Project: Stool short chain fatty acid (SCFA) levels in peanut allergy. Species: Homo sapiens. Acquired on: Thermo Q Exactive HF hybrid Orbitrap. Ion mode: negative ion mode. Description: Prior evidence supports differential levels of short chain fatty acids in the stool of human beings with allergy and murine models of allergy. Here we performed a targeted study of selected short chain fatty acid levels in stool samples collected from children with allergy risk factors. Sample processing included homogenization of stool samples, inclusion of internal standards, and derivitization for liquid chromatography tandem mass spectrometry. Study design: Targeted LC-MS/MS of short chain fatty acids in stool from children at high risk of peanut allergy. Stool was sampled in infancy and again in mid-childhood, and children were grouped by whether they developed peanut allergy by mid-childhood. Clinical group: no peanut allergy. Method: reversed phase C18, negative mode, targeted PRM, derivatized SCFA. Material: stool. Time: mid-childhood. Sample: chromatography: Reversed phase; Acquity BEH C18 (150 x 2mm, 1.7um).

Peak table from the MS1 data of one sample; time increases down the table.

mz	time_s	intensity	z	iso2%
342.984	656	7.9e3	-	-
284.981	656	9.6e3	-	-
301.028	656	8.9e3	-	-
235.020	656	8.0e3	-	-
361.064	656	1.9e4	-	-
297.048	656	1.6e4	-	-
315.058	656	1.2e4	-	-
442.894	656	9.5e3	-	-
193.926	656	7.7e3	-	-
269.053	657	1.6e4	-	-
242.034	657	1.2e4	-	-
424.012	657	7.6e3	-	-
447.064	657	6.9e3	-	-
456.018	657	7.4e3	-	-
203.013	658	7.1e3	-	-
459.012	658	7.0e3	-	-
435.047	658	9.1e3	-	-
232.935	658	9.1e3	-	-
